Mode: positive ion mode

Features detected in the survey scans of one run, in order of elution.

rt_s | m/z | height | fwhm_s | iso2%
985 | 499.388 | 7.8e1 | 4 | -
985 | 393.314 | 6.8e1 | 9 | -
985 | 838.561 | 6.7e1 | 4 | -
985 | 692.679 | 6.1e1 | 6 | -
985 | 853.548 | 5.9e1 | 4 | -
985 | 422.359 | 5.8e1 | 21 | -
985 | 313.232 | 5.4e1 | 4 | -
985 | 322.294 | 3.6e1 | 3 | -
986 | 510.485 | 1.3e2 | 32 | -
986 | 605.546 | 1.1e2 | 4 | -
986 | 577.526 | 8.6e1 | 9 | -
986 | 461.361 | 7.9e1 | 8 | -
986 | 584.478 | 7.8e1 | 4 | -
986 | 802.607 | 6.3e1 | 4 | -
986 | 436.377 | 6.3e1 | 9 | -
986 | 555.546 | 5.1e1 | 4 | -
986 | 457.349 | 4.8e1 | 6 | -
986 | 837.574 | 1.4e2 | 6 | -
986 | 622.605 | 1.3e2 | 12 | -
986 | 446.335 | 5.7e1 | 6 | -
986 | 354.286 | 5.3e1 | 9 | -
987 | 637.286 | 1.2e2 | 5 | -
987 | 612.520 | 1.1e2 | 4 | -
987 | 659.511 | 9.6e1 | 4 | -
987 | 628.553 | 8.6e1 | 4 | -
987 | 492.432 | 8.5e1 | 8 | -
987 | 437.371 | 8.4e1 | 13 | -
987 | 443.332 | 7.8e1 | 8 | -
987 | 730.447 | 7.7e1 | 3 | -
987 | 642.578 | 7.4e1 | 3 | -
987 | 676.655 | 7.0e1 | 6 | -
987 | 411.356 | 6.4e1 | 5 | -
987 | 668.582 | 5.9e1 | 5 | -
987 | 409.341 | 4.4e1 | 4 | -
987 | 537.491 | 1.2e2 | 15 | -
987 | 549.488 | 1.1e2 | 7 | -
987 | 423.344 | 1.0e2 | 20 | -
987 | 790.585 | 1.0e2 | 6 | -
987 | 521.460 | 9.9e1 | 6 | -
987 | 466.410 | 9.9e1 | 9 | -
987 | 598.514 | 9.0e1 | 5 | -
987 | 599.498 | 8.9e1 | 4 | -
987 | 518.455 | 8.0e1 | 5 | -
987 | 678.653 | 7.7e1 | 9 | -
987 | 794.540 | 7.6e1 | 4 | -
987 | 377.295 | 7.0e1 | 14 | -
987 | 217.107 | 7.0e1 | 7 | -
987 | 540.433 | 6.9e1 | 10 | -
987 | 644.485 | 5.7e1 | 5 | -
987 | 421.340 | 5.5e1 | 8 | -
987 | 215.124 | 4.8e1 | 5 | -
987 | 706.696 | 3.8e1 | 5 | -
987 | 497.381 | 3.7e1 | 5 | -
988 | 438.375 | 1.2e2 | 37 | -
988 | 630.574 | 1.1e2 | 12 | -
988 | 487.370 | 9.1e1 | 6 | -
988 | 273.165 | 8.8e1 | 28 | -
988 | 532.468 | 8.8e1 | 6 | -
988 | 479.419 | 6.8e1 | 6 | -
988 | 666.664 | 6.6e1 | 9 | -
988 | 716.530 | 6.5e1 | 6 | -
988 | 394.334 | 5.1e1 | 4 | -
988 | 365.285 | 4.7e1 | 7 | -
988 | 494.445 | 1.0e2 | 5 | -
988 | 607.583 | 9.7e1 | 5 | -
988 | 567.547 | 8.9e1 | 4 | -
988 | 503.416 | 8.5e1 | 13 | -
988 | 544.460 | 8.4e1 | 4 | -
988 | 435.354 | 8.0e1 | 7 | -
988 | 555.448 | 7.6e1 | 8 | -
988 | 515.415 | 7.1e1 | 8 | -
988 | 644.596 | 7.0e1 | 6 | -
988 | 690.662 | 6.3e1 | 3 | -
988 | 474.373 | 5.4e1 | 6 | -
988 | 471.348 | 4.6e1 | 7 | -
988 | 772.595 | 4.4e1 | 6 | -
989 | 379.300 | 1.2e2 | 75 | -
989 | 357.258 | 1.2e2 | 13 | -
989 | 441.358 | 1.1e2 | 8 | -
989 | 511.475 | 8.9e1 | 4 | -
989 | 539.515 | 8.2e1 | 11 | -
989 | 575.508 | 8.0e1 | 11 | -
989 | 530.444 | 8.0e1 | 4 | -
989 | 629.247 | 6.6e1 | 7 | -
989 | 721.477 | 6.2e1 | 7 | -
989 | 672.617 | 6.2e1 | 5 | -
989 | 686.530 | 6.2e1 | 5 | -
989 | 291.249 | 5.2e1 | 20 | -
989 | 551.511 | 1.3e2 | 9 | -
989 | 616.557 | 1.2e2 | 12 | -
989 | 459.340 | 1.0e2 | 11 | -
989 | 596.587 | 9.8e1 | 8 | -
989 | 624.621 | 8.8e1 | 10 | -
989 | 545.455 | 8.6e1 | 11 | -
989 | 654.575 | 8.4e1 | 7 | -
989 | 495.448 | 7.1e1 | 10 | -
989 | 411.351 | 6.3e1 | 8 | -
989 | 791.586 | 5.3e1 | 12 | -
989 | 381.314 | 5.2e1 | 8 | -
989 | 355.292 | 4.7e1 | 3 | -
